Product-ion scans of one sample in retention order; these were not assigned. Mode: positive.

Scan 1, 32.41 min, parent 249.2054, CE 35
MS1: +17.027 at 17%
20-100%: m/z 114.8752; 173.0115
5-20%: m/z 116.9622; 174.9341; 221.1094; 230.7616
0-5%: m/z 100.9712; 115.8683; 136.9174; 193.1974; 203.1780; 204.0830; 205.0701; 207.9431; 217.1105

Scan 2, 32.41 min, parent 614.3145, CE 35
20-100%: m/z 525.9677; 550.4201; 567.5786; 572.4850; 579.0162; 596.0319
5-20%: m/z 287.2556; 534.7570; 577.9094; 597.9135
0-5%: m/z 554.8538

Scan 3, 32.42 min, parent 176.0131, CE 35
20-100%: m/z 135.0494; 157.9616
5-20%: m/z 120.0456; 134.0765
0-5%: m/z 92.0699; 105.9768; 115.9570; 120.9440; 129.9100; 130.9048; 148.0365; 149.1099; 153.0269; 159.0329; 159.9610; 161.0856

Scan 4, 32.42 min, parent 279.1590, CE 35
20-100%: m/z 149.0446; 166.8675; 204.8012
5-20%: m/z 237.8218; 260.9962
0-5%: m/z 191.2162; 201.1142; 202.2347; 207.1086; 219.2635; 221.0453; 223.2153; 230.1263; 236.7349; 243.1509; 255.7148; 258.1417

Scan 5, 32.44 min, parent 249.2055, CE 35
20-100%: m/z 115.0831; 173.1174
5-20%: m/z 100.9686; 116.9210; 174.9898; 202.9411; 208.1172; 230.9278
0-5%: m/z 72.9820; 132.8324; 156.0338; 186.1537; 190.8384; 193.1214; 205.2182; 206.9860; 208.9335; 221.0452; 229.0753

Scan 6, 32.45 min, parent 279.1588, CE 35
20-100%: m/z 149.0572; 204.8898
5-20%: m/z 166.9891; 201.0749; 203.9029; 238.0469; 261.0665
0-5%: m/z 107.0963; 173.0602; 207.0652; 235.0902; 243.2256; 251.1030; 263.1020; 264.2386; 272.1316

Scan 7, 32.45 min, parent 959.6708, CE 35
20-100%: m/z 941.5495
5-20%: m/z 866.5900; 907.8042; 921.2277

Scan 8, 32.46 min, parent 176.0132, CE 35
20-100%: m/z 135.0152; 157.9036
5-20%: m/z 130.0106; 132.9870; 148.0514
0-5%: m/z 101.0529; 116.0277; 119.9168; 130.9497; 134.0042; 147.0585; 152.9759; 158.9779; 164.1932; 164.8825; 166.9400; 167.9992

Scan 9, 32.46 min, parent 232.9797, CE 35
20-100%: m/z 191.8363
5-20%: m/z 176.8930; 217.9784
0-5%: m/z 194.9545; 215.0873

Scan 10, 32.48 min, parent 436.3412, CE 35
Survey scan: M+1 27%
20-100%: m/z 391.2330
5-20%: m/z 394.9166
0-5%: m/z 149.0961; 285.0687; 393.0186; 417.9785; 418.6625

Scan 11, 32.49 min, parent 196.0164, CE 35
20-100%: m/z 138.0086; 154.8592
5-20%: m/z 138.9871; 150.9751; 178.0666
0-5%: m/z 89.0751; 110.0279; 113.9784; 132.8591; 134.0414; 151.9658; 163.1523; 167.0540; 168.0019; 172.9350; 179.1218

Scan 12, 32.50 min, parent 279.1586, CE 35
20-100%: m/z 148.9745; 166.9961; 204.8251
5-20%: m/z 237.9879; 261.1151
0-5%: m/z 81.0128; 106.9080; 201.1281; 202.7986; 213.0973; 233.0318; 243.2549; 251.9267

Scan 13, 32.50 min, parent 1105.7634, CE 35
20-100%: m/z 1085.5715; 1087.9746

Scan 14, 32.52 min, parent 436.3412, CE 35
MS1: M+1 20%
20-100%: m/z 391.1411
5-20%: m/z 148.9669; 417.7225
0-5%: m/z 259.9958; 260.8482; 341.3159; 394.7268; 395.4312; 413.9227; 414.9136; 418.9237; 420.1435; 426.9363

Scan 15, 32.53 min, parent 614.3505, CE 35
20-100%: m/z 328.2019; 498.9837; 518.2578; 526.1484; 534.5704; 549.7515; 559.0021; 568.0381; 570.6271; 572.9528; 589.2858; 590.4547; 591.5823; 595.8570; 596.7677
5-20%: m/z 265.1438; 307.0366

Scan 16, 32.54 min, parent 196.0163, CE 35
20-100%: m/z 138.0426; 154.9334
5-20%: m/z 139.0590; 151.0111; 151.9055; 178.1503
0-5%: m/z 79.0434; 81.0609; 88.9174; 95.1229; 121.0382; 124.9492; 133.1388; 136.1103; 163.1016; 168.1611; 172.9447; 176.9989; 179.9605

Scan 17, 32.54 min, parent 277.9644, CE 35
20-100%: m/z 235.1743; 236.2919; 237.0268
5-20%: m/z 249.9002; 260.1062
0-5%: m/z 109.1437; 147.0791; 164.1873; 165.8693; 172.1214; 175.1051; 203.8619; 208.2357; 220.2518; 225.0374; 231.1783; 233.1307; 254.9301; 257.1816; 262.1204

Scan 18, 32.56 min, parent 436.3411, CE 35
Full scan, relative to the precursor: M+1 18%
20-100%: m/z 391.0664
5-20%: m/z 278.8464; 394.9618; 417.9024
0-5%: m/z 149.0081; 193.0301; 359.8270; 413.7834; 418.8563; 426.9466

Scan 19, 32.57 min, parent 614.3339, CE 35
20-100%: m/z 538.8520; 572.8250; 582.9373; 586.3292; 590.6516; 595.7622; 604.4815
5-20%: m/z 507.7364; 550.0933; 567.9746; 570.4424; 596.7202; 598.1556

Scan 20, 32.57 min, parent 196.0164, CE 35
20-100%: m/z 137.9904; 139.0001; 154.8608
5-20%: m/z 178.0593
0-5%: m/z 88.9724; 98.0553; 110.0898; 126.0797; 132.9833; 151.0685; 151.9169; 163.9935; 168.1728; 172.9205; 175.0884

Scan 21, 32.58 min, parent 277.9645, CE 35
20-100%: m/z 235.2042; 236.2896; 236.9391
5-20%: m/z 232.0192; 260.0611
0-5%: m/z 94.9604; 161.1406; 166.2082; 175.0501; 179.1723; 203.2042; 209.0943; 231.2942; 233.0139; 234.0690; 241.1980; 249.2949; 253.7731; 255.1260; 258.9879

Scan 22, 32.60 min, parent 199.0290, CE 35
20-100%: m/z 83.0035; 96.9694; 111.1078; 157.9010
5-20%: m/z 68.8956; 72.0195; 79.0057; 81.0637; 86.0032; 92.9281; 94.9602; 100.1125; 107.0759; 114.0025; 120.9755; 124.9962; 128.0211; 163.1873; 181.0155
0-5%: m/z 67.0414; 70.9705; 84.9248; 95.9590; 109.0775; 135.0749; 139.0876; 156.2030; 180.2319

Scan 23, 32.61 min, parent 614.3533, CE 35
20-100%: m/z 398.0422; 463.0046; 464.8678; 470.2931; 477.6600; 480.8820; 525.2327; 526.7977; 567.6425; 572.4771; 585.3705; 589.7053; 590.9679; 591.5733; 595.5275; 596.2339; 596.9601
5-20%: m/z 454.8670; 463.7722; 533.0267; 569.0543; 569.7819; 570.8549

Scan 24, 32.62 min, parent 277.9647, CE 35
20-100%: m/z 235.2030; 236.8123
5-20%: m/z 222.0537; 233.7542; 260.0226
0-5%: m/z 88.9960; 130.1300; 148.0845; 157.1870; 163.0644; 166.0660; 174.9422; 177.1230; 177.9845; 178.9927; 181.1869; 206.9369; 214.8426; 219.1427; 231.2167; 232.8815; 242.2792; 253.9654; 257.0549; 259.1064; 261.2526; 263.1581; 269.1488

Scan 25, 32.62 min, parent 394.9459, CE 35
20-100%: m/z 201.2021; 293.1263; 338.9954; 341.1060; 353.9623; 366.7937; 377.2496
5-20%: m/z 157.1220; 177.1651; 217.0737; 238.7474; 242.1859; 265.1418; 276.0412; 282.8868; 307.2315; 315.0979; 330.9595; 349.1891; 350.9730; 373.7932; 378.0150

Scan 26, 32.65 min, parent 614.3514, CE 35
20-100%: m/z 570.9975; 586.8361; 596.3189; 601.2321
5-20%: m/z 309.3143; 357.9133; 403.1873; 538.9717; 539.9983; 546.8502; 568.0570; 568.8123; 570.0247; 572.4732; 573.4465; 574.2454; 577.6538; 587.4867; 588.9145; 597.6699; 598.6412
0-5%: m/z 455.2449; 482.8119; 544.3898; 563.2835; 583.4916; 604.4237

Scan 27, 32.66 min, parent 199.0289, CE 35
20-100%: m/z 83.0720; 96.9730; 157.9815
5-20%: m/z 68.9807; 72.0708; 81.0611; 93.0253; 95.0121; 100.0381; 106.9970; 111.0909; 114.0455; 121.0468; 125.0561; 128.0731; 180.1467; 180.9643
0-5%: m/z 66.9126; 70.9787; 78.9303; 84.0536; 86.0324; 98.0358; 99.0908; 109.0366; 135.0449; 139.1137; 156.1399

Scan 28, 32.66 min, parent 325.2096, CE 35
20-100%: m/z 268.1501; 269.2522
0-5%: m/z 212.1046; 213.2003; 283.8492; 307.0598; 311.0514

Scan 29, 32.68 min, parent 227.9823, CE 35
20-100%: m/z 186.9502
0-5%: m/z 199.8677; 209.9484

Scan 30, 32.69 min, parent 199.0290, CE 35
20-100%: m/z 82.9830; 97.0006; 157.8904
5-20%: m/z 69.0841; 79.0030; 81.0044; 86.0372; 93.0800; 94.9771; 99.9793; 106.9947; 111.0755; 114.0147; 121.0922; 128.1164
0-5%: m/z 67.0121; 71.0030; 72.1037; 84.0755; 85.0662; 98.0652; 123.9415; 125.1192; 135.1384; 141.8660; 156.1358; 163.1217; 181.0866

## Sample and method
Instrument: LTQ-FT (Thermo Fisher Scientific)
Run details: a blank or control run
Data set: LC-MS analysis of parsley
